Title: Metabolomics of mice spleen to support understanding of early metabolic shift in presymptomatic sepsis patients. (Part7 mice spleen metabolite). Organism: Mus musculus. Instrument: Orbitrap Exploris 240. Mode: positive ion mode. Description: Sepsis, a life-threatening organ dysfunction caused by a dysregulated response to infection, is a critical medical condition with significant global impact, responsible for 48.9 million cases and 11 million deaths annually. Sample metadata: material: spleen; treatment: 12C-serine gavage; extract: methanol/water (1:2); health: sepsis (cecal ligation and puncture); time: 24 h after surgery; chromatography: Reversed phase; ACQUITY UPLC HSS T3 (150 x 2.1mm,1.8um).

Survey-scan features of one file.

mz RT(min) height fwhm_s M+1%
392.218 6.64 1.2e6 5 21
447.227 6.64 9.3e5 4 81
776.589 6.64 5.3e5 3 -
793.741 6.64 4.8e5 2 -
794.027 6.64 4.4e5 3 -
681.328 6.64 4.3e5 3 84
776.732 6.64 4.1e5 3 -
905.685 6.64 3.7e5 3 -
350.206 6.64 3.6e5 4 -
774.300 6.64 3.4e5 5 -
926.030 6.64 3.3e5 3 -
791.882 6.64 3.3e5 3 -
546.897 6.64 3.3e5 4 -
925.862 6.64 3.3e5 3 -
74.483 6.64 3.0e5 3 -
783.875 6.64 2.9e5 3 -
793.885 6.64 2.9e5 3 -
783.730 6.64 2.9e5 3 -
923.529 6.64 2.8e5 3 101
783.589 6.64 2.7e5 5 -
776.876 6.64 2.6e5 3 -
913.854 6.64 2.5e5 4 118
674.321 6.65 2.0e6 4 72
73.704 6.65 1.3e6 3 -
690.289 6.65 1.1e6 4 63
642.374 6.65 1.0e6 2 32
73.760 6.65 1.0e6 3 -
336.138 6.65 8.2e5 3 -
277.118 6.65 8.0e5 2 -
841.789 6.65 6.5e5 3 142
668.874 6.65 5.6e5 3 80
701.280 6.65 4.9e5 3 70
753.865 6.65 4.9e5 4 -
73.815 6.65 4.1e5 3 -
754.009 6.65 4.0e5 3 -
879.341 6.65 3.9e5 3 -
683.371 6.65 3.9e5 3 -
689.786 6.65 3.9e5 4 -
754.151 6.65 3.8e5 3 -
753.722 6.65 3.4e5 3 -
698.848 6.65 3.2e5 3 56
771.159 6.65 3.2e5 3 -
685.311 6.65 3.2e5 3 63
793.598 6.65 3.1e5 3 -
547.098 6.65 2.9e5 3 -
676.388 6.65 2.7e5 3 -
791.739 6.65 2.5e5 3 -
754.294 6.65 2.5e5 3 -
683.621 6.65 2.4e5 3 -
225.121 6.66 2.2e6 3 -
213.160 6.66 1.8e6 3 -
430.302 6.66 1.7e6 3 -
631.844 6.66 1.3e6 3 43
631.593 6.66 9.3e5 3 93
382.245 6.66 7.2e5 5 -
143.118 6.66 6.0e5 5 -
375.202 6.66 5.2e5 5 -
171.113 6.66 4.9e5 3 -
312.132 6.66 3.3e5 5 -
899.686 6.66 2.7e5 3 -
486.291 6.66 2.6e5 3 -
143.107 6.66 2.5e5 23 -
718.114 6.68 2.3e6 3 -
290.150 6.68 1.7e6 3 -
689.107 6.68 1.6e6 3 105
717.863 6.68 1.3e6 3 108
689.859 6.68 1.0e6 3 -
918.472 6.68 9.5e5 3 134
718.615 6.68 8.4e5 3 -
566.275 6.68 7.9e5 3 61
458.309 6.68 6.8e5 3 -
956.816 6.68 5.9e5 3 124
740.448 6.68 5.6e5 3 -
267.168 6.68 5.5e5 4 -
534.311 6.68 5.5e5 3 -
510.328 6.68 5.1e5 3 -
680.117 6.68 3.8e5 3 -
679.865 6.68 3.7e5 3 -
585.320 6.68 3.4e5 3 -
539.323 6.68 3.2e5 3 -
483.646 6.68 3.0e5 5 96
544.294 6.68 2.9e5 3 -
739.416 6.68 2.5e5 3 -
160.075 6.69 1.8e6 3 -
435.259 6.69 1.6e6 3 -
267.133 6.69 1.1e6 3 -
710.905 6.69 7.1e5 2 -
185.128 6.69 6.9e5 3 -
814.179 6.69 6.5e5 3 -
813.929 6.69 6.3e5 3 -
157.133 6.69 4.4e5 3 -
544.094 6.69 3.8e5 3 -
289.115 6.69 3.4e5 3 -
255.110 6.69 3.3e5 2 -
416.248 6.69 2.7e5 3 -
812.432 6.69 2.5e5 4 -
474.273 6.69 2.5e5 3 -
480.250 6.70 2.2e6 3 55
366.202 6.70 5.9e5 2 -
267.180 6.70 3.7e5 5 -
373.187 6.70 2.9e5 3 -
332.217 6.70 2.5e5 3 -
664.105 6.71 1.1e6 3 50
412.209 6.71 7.1e5 3 17
554.811 6.71 3.9e5 4 55
601.351 6.71 3.5e5 3 -
397.184 6.71 3.0e5 3 -
496.291 6.71 3.0e5 3 -
884.803 6.71 3.0e5 3 144
768.424 6.71 2.7e5 3 92
257.149 6.72 2.4e6 3 12
275.160 6.72 1.8e6 3 -
582.786 6.72 8.3e5 5 53
419.209 6.72 7.0e5 3 -
309.181 6.72 6.9e5 3 -
275.112 6.72 6.8e5 6 14
237.123 6.72 6.8e5 3 -
259.105 6.72 4.7e5 2 -
285.121 6.72 4.2e5 5 -
527.314 6.72 3.8e5 3 52
73.065 6.72 3.5e5 6 -
229.154 6.72 3.4e5 3 -
429.271 6.72 3.0e5 3 -
378.202 6.73 1.6e6 3 19
318.181 6.73 1.4e6 3 -
649.380 6.73 1.2e6 3 75
407.265 6.73 1.0e6 3 19
357.214 6.73 7.6e5 3 31
453.282 6.73 6.8e5 3 -
400.184 6.73 5.5e5 3 -
186.149 6.73 4.7e5 3 -
240.180 6.73 4.3e5 3 -
713.421 6.73 4.0e5 3 -
578.338 6.73 3.6e5 3 -
306.191 6.73 3.4e5 3 -
473.278 6.73 3.0e5 3 -
613.032 6.73 2.8e5 3 -
490.246 6.74 1.1e6 3 51
283.126 6.74 4.9e5 3 -
206.154 6.74 4.1e5 3 -
277.121 6.74 3.4e5 3 -
454.727 6.74 3.1e5 3 -
435.273 6.74 3.0e5 4 -
402.266 6.74 2.5e5 3 -
243.170 6.75 2.2e6 3 12
490.290 6.75 1.4e6 3 60
273.121 6.75 1.0e6 3 -
132.102 6.75 5.6e5 3 -
340.259 6.75 5.3e5 3 -
164.074 6.75 5.2e5 3 -
302.149 6.75 4.1e5 3 -
402.200 6.75 3.9e5 3 -
380.218 6.75 3.5e5 3 -
123.117 6.75 3.2e5 4 -
416.229 6.75 3.2e5 3 -
336.191 6.75 2.6e5 5 -
485.308 6.77 2.3e6 3 48
180.102 6.77 6.4e5 3 -
331.650 6.77 5.6e5 3 37
174.058 6.77 5.4e5 3 -
206.084 6.77 5.2e5 3 -
315.105 6.77 4.2e5 5 -
158.081 6.77 4.2e5 3 -
425.276 6.77 3.8e5 4 -
310.149 6.77 3.7e5 5 -
187.096 6.77 2.6e5 3 -
564.359 6.78 2.0e6 3 29
605.406 6.78 1.9e6 3 65
528.790 6.78 1.5e6 3 68
309.144 6.78 6.4e5 3 -
291.134 6.78 5.8e5 3 -
403.940 6.78 5.2e5 3 83
233.102 6.78 3.5e5 5 -
362.208 6.78 3.5e5 5 -
574.350 6.78 3.2e5 3 74
319.106 6.78 3.1e5 4 -
333.156 6.79 1.3e6 3 -
355.138 6.79 1.2e6 3 -
572.814 6.79 1.1e6 3 70
527.753 6.79 8.2e5 3 62
413.276 6.79 6.1e5 3 -
444.277 6.79 4.9e5 3 -
435.258 6.79 4.9e5 3 -
796.990 6.79 4.6e5 3 96
707.421 6.79 3.1e5 4 78
699.405 6.79 2.5e5 3 54
346.234 6.79 2.5e5 3 -
483.964 6.80 9.4e5 3 70
401.276 6.80 8.9e5 3 -
299.138 6.80 8.9e5 3 -
347.171 6.80 7.7e5 3 -
193.143 6.80 5.4e5 5 -
423.258 6.80 3.5e5 3 -
385.245 6.80 3.1e5 5 -
215.125 6.80 3.0e5 5 -
369.153 6.80 2.6e5 3 -
725.443 6.80 2.6e5 3 88
330.239 6.81 2.0e6 3 16
295.129 6.81 6.4e5 3 -
496.313 6.81 5.0e5 3 -
352.221 6.81 4.6e5 3 -
387.297 6.81 3.8e5 5 -
679.875 6.81 3.4e5 3 83
683.911 6.81 2.7e5 3 101
573.283 6.82 1.3e6 3 58
318.181 6.82 1.2e6 5 20
415.303 6.82 6.8e5 3 -
433.245 6.82 5.5e5 3 -
660.602 6.82 3.3e5 3 -
455.227 6.82 2.6e5 3 -
249.127 6.83 2.2e6 3 10
210.110 6.83 1.8e6 3 10
608.385 6.83 1.1e6 3 29
316.223 6.83 1.0e6 3 -
246.189 6.83 6.5e5 3 -
350.207 6.83 5.9e5 3 -
372.189 6.83 4.6e5 3 -
332.218 6.83 3.7e5 3 -
271.108 6.83 3.5e5 3 -
152.107 6.83 3.0e5 4 -
185.128 6.83 2.6e5 3 -
304.696 6.83 2.5e5 3 -
755.897 6.84 1.9e6 3 149
557.334 6.84 1.5e6 3 -
290.150 6.84 9.4e5 3 -
188.128 6.84 7.2e5 3 -
120.081 6.84 3.6e5 3 -
317.126 6.84 3.5e5 3 -
351.731 6.84 3.5e5 3 -
153.091 6.84 3.4e5 5 -
379.095 6.84 3.3e5 3 -
232.154 6.84 3.3e5 3 -
605.120 6.84 3.2e5 3 -
605.320 6.84 3.2e5 3 -
441.211 6.84 2.7e5 3 -
905.510 6.84 2.6e5 3 -
419.229 6.84 2.6e5 3 -
602.259 6.85 1.9e6 3 34
709.623 6.85 5.9e5 3 -
302.207 6.85 5.7e5 3 -
500.356 6.85 5.4e5 3 -
675.327 6.85 4.9e5 3 65
623.318 6.85 4.5e5 3 86
709.873 6.85 4.4e5 3 -
744.027 6.85 3.9e5 3 -
359.229 6.85 3.7e5 6 -
692.862 6.85 3.4e5 3 -
709.372 6.85 3.0e5 3 -
702.455 6.85 2.5e5 3 -
172.133 6.87 2.0e6 5 10
226.141 6.87 1.4e6 4 -
342.239 6.87 1.4e6 4 18
155.107 6.87 1.1e6 5 -
194.115 6.87 7.8e5 3 -
444.318 6.87 6.5e5 3 -
472.325 6.87 5.1e5 3 -
173.117 6.87 5.0e5 4 -
109.101 6.87 3.7e5 9 -
498.250 6.87 3.6e5 3 -
744.227 6.87 3.4e5 3 -
773.907 6.88 7.2e5 3 51
652.412 6.88 6.6e5 3 34
326.709 6.88 4.7e5 3 -
190.090 6.88 2.6e5 3 -
316.166 6.89 1.7e6 3 -
352.166 6.89 1.0e6 3 -
488.637 6.89 7.7e5 3 70
774.158 6.89 7.2e5 3 -
364.224 6.89 4.3e5 5 -
773.656 6.89 3.7e5 3 51
289.176 6.89 2.7e5 2 -
267.132 6.90 1.9e6 3 11
200.128 6.90 1.4e6 3 -
547.266 6.90 1.0e6 3 29
274.137 6.90 5.5e5 3 -
332.213 6.90 5.0e5 3 -
571.351 6.90 3.4e5 3 -
241.068 6.90 3.4e5 4 -
140.107 6.90 3.4e5 3 -
663.419 6.90 2.8e5 3 -
331.163 6.91 1.3e6 3 19
696.438 6.91 5.6e5 3 -
357.236 6.91 5.0e5 3 -
564.282 6.91 4.7e5 3 -
348.723 6.91 4.5e5 2 -
411.200 6.91 3.5e5 3 -
511.347 6.92 2.3e6 3 -
283.142 6.92 1.7e6 3 14
72.081 6.92 1.0e6 3 -
213.160 6.92 8.9e5 3 -
608.681 6.92 8.2e5 3 92
589.290 6.92 7.1e5 3 -
373.245 6.92 4.4e5 3 -
173.081 6.92 4.2e5 3 -
548.326 6.92 4.1e5 4 103
185.165 6.92 3.6e5 3 -
413.098 6.92 3.2e5 3 -
72.082 6.92 2.9e5 3 -
335.137 6.92 2.7e5 3 -
842.831 6.93 5.4e5 3 -
679.345 6.93 4.2e5 3 -
348.195 6.93 4.0e5 3 -
865.836 6.93 3.9e5 3 -
701.327 6.93 3.1e5 3 -
865.634 6.93 3.1e5 3 -
865.433 6.93 2.5e5 3 -
84.960 6.93 2.4e5 95 -
766.925 6.94 1.8e6 3 52
613.742 6.94 1.8e6 3 -
613.942 6.94 1.3e6 3 -
276.180 6.94 1.1e6 3 -
766.674 6.94 1.1e6 3 135
365.147 6.94 1.0e6 3 -
613.541 6.94 9.9e5 3 -
750.862 6.94 9.3e5 4 88
614.142 6.94 9.1e5 3 -
379.249 6.94 7.1e5 3 33
842.629 6.94 6.2e5 3 -
500.910 6.94 5.7e5 3 66
614.343 6.94 5.4e5 2 -
511.786 6.94 4.5e5 3 -
498.804 6.94 3.4e5 5 88
408.251 6.94 3.1e5 3 -
370.735 6.94 2.9e5 3 -
607.923 6.95 2.0e6 3 -
607.722 6.95 1.2e6 3 -
608.124 6.95 1.2e6 3 -
784.905 6.95 9.6e5 3 65
608.324 6.95 7.1e5 3 -
784.654 6.95 6.9e5 3 133
478.266 6.95 5.8e5 3 62
294.179 6.95 5.1e5 3 -
511.619 6.95 4.7e5 3 -
765.148 6.95 4.3e5 3 53
227.175 6.95 4.0e5 4 -
773.131 6.95 4.0e5 3 -
764.896 6.95 3.8e5 3 92
772.879 6.95 3.8e5 2 52
115.075 6.95 3.2e5 13 -
330.239 6.95 3.1e5 5 -
84.434 6.95 3.1e5 3 -
272.197 6.95 3.0e5 3 -
381.211 6.95 2.6e5 4 -
301.152 6.96 2.3e6 3 14
794.378 6.96 2.3e6 4 92
180.102 6.96 8.6e5 3 -
529.921 6.96 6.2e5 4 95
663.880 6.96 3.9e5 3 -
453.344 6.96 3.8e5 3 -
391.177 6.96 3.4e5 3 -
367.732 6.96 3.3e5 3 -
415.292 6.96 3.1e5 4 -
304.212 6.96 2.8e5 3 -
933.349 6.96 2.5e5 3 -
247.111 6.98 1.3e6 3 -
713.127 6.98 1.1e6 3 44
712.876 6.98 9.4e5 3 94
682.336 6.98 8.4e5 3 75
401.262 6.98 8.1e5 3 41
933.464 6.98 4.1e5 3 -
933.405 6.98 3.7e5 5 -
933.523 6.98 3.7e5 6 -
570.703 6.98 3.2e5 3 -
317.126 6.98 2.8e5 3 -
392.749 6.98 2.6e5 3 -
777.411 6.99 1.2e6 3 -
763.421 6.99 1.0e6 3 61
610.938 6.99 9.6e5 3 -
777.160 6.99 7.5e5 3 117
763.171 6.99 7.4e5 3 150
611.139 6.99 6.8e5 3 -
311.142 6.99 6.1e5 3 -
610.738 6.99 4.8e5 3 -
622.130 6.99 4.2e5 3 -
611.340 6.99 4.2e5 3 -
622.331 6.99 3.1e5 3 -
436.209 6.99 2.9e5 5 -
213.160 7.00 1.6e6 3 -
320.207 7.00 1.3e6 3 19
777.913 7.00 5.0e5 3 -
382.211 7.00 2.9e5 3 -
113.060 7.01 1.7e6 3 -
318.181 7.01 1.5e6 3 18
583.649 7.01 1.3e6 3 89
423.275 7.01 9.9e5 3 43
352.166 7.01 9.4e5 3 -
219.123 7.01 8.8e5 3 -
874.971 7.01 5.7e5 3 103
530.829 7.01 4.2e5 3 67
340.163 7.01 4.1e5 3 -
324.189 7.01 4.1e5 5 -
299.110 7.01 3.7e5 3 -
514.371 7.01 3.1e5 3 -
241.105 7.01 3.1e5 3 -
783.469 7.01 3.1e5 3 139
195.099 7.01 2.9e5 3 -
252.207 7.01 2.8e5 3 -
462.568 7.02 1.2e6 4 79
691.864 7.02 6.4e5 3 45
227.212 7.02 4.6e5 3 -
